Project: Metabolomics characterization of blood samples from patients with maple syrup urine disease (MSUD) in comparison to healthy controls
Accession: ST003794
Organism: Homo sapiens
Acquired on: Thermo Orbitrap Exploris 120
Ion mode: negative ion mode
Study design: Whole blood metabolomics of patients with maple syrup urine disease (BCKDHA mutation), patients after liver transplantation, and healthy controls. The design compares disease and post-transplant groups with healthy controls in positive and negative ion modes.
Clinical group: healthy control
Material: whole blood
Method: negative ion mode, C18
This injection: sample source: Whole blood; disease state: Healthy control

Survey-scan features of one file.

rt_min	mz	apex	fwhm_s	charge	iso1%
2.25	397.296	4.5e4	3	-	-
2.26	239.060	4.8e5	4	-	-
2.26	213.186	3.6e5	3	1	16
2.26	570.341	1.4e5	2	-	-
2.26	199.134	1.1e5	2	-	-
2.26	538.315	9.3e4	4	-	-
2.26	528.273	8.4e4	4	-	-
2.26	450.263	6.9e4	5	-	-
2.26	485.385	6.6e4	2	-	-
2.26	443.317	5.9e4	4	-	-
2.26	778.565	5.9e4	5	-	-
2.26	215.129	5.4e4	3	-	-
2.26	82.028	4.8e4	6	-	-
2.26	394.263	3.4e5	12	-	-
2.26	187.098	2.6e5	5	-	-
2.26	489.359	8.3e4	6	-	-
2.26	628.362	7.7e4	5	-	-
2.27	473.283	4.4e5	3	1	33
2.27	526.294	2.9e5	5	1	39
2.27	844.516	8.8e4	2	-	-
2.27	361.258	8.3e4	12	-	-
2.27	883.534	7.5e4	15	-	-
2.27	102.938	5.3e4	2	-	-
2.27	382.245	2.8e5	3	-	-
2.27	307.195	2.2e5	2	-	-
2.27	858.533	1.7e5	2	-	-
2.27	782.498	1.5e5	10	-	-
2.27	961.482	8.0e4	2	1	54
2.27	109.016	7.3e4	17	-	-
2.27	345.282	5.7e4	7	-	-
2.27	293.140	5.5e4	5	-	-
2.27	123.019	5.0e4	3	-	-
2.27	117.020	4.9e4	2	-	-
2.28	383.242	5.3e5	4	-	-
2.28	378.242	5.1e5	7	1	21
2.28	581.321	4.3e5	4	1	33
2.28	337.206	3.5e5	3	1	14
2.28	671.268	2.4e5	3	-	-
2.28	571.289	1.6e5	3	1	47
2.28	381.247	1.4e5	6	-	-
2.28	698.513	1.2e5	21	-	-
2.28	339.234	1.2e5	2	-	-
2.28	609.492	1.1e5	3	-	-
2.28	600.504	1.1e5	10	-	-
2.28	85.250	9.6e4	4	-	-
2.28	69.304	8.2e4	1	-	-
2.28	466.362	7.8e4	6	-	-
2.28	323.259	7.7e4	11	-	-
2.28	725.323	7.5e4	3	-	-
2.28	103.040	5.7e4	6	-	-
2.28	329.058	5.6e4	4	-	-
2.28	130.087	5.0e4	6	-	-
2.28	144.588	4.7e4	1	-	-
2.28	388.293	4.5e4	5	-	-
2.28	315.254	4.5e4	2	-	-
2.28	77.257	4.6e5	3	-	-
2.28	660.350	3.6e5	4	1	37
2.28	504.310	2.9e5	4	1	26
2.28	913.516	2.7e5	2	1	46
2.28	554.302	2.3e5	3	1	32
2.28	359.220	2.1e5	4	-	-
2.28	157.123	1.7e5	4	-	-
2.28	646.334	1.6e5	4	-	-
2.28	765.248	1.5e5	4	1	35
2.28	77.588	1.4e5	3	-	-
2.28	77.369	1.4e5	3	-	-
2.28	755.307	1.3e5	3	1	46
2.28	830.592	1.2e5	16	-	-
2.28	339.188	1.1e5	5	-	-
2.28	650.277	1.1e5	4	-	-
2.28	641.091	1.0e5	2	-	-
2.28	75.700	6.9e4	3	-	-
2.28	362.237	6.9e4	2	-	-
2.28	740.523	6.8e4	5	-	-
2.28	240.969	4.4e4	2	-	-
2.28	171.103	6.3e5	4	1	10
2.28	433.257	2.2e5	2	1	35
2.28	325.275	1.6e5	14	-	-
2.28	369.301	1.5e5	3	-	-
2.28	555.442	1.4e5	6	1	34
2.28	367.244	9.8e4	11	-	-
2.28	754.308	9.5e4	2	-	-
2.28	453.179	8.9e4	2	-	-
2.28	558.281	6.5e4	4	-	-
2.28	85.029	6.2e4	20	-	-
2.28	164.042	6.1e4	2	-	-
2.28	409.236	5.8e4	1	-	-
2.28	663.324	5.8e4	4	-	-
2.28	173.082	5.4e4	6	-	-
2.28	947.466	5.3e4	3	-	-
2.28	303.961	5.3e4	5	-	-
2.29	432.261	1.1e5	2	-	-
2.29	894.623	1.1e5	2	-	-
2.29	384.245	8.9e4	4	-	-
2.29	453.359	7.9e4	6	-	-
2.29	342.265	4.7e4	2	-	-
2.29	159.942	4.6e4	3	-	-
2.29	345.205	4.6e4	2	-	-
2.29	597.305	2.7e5	4	1	31
2.29	415.322	1.8e5	2	1	35
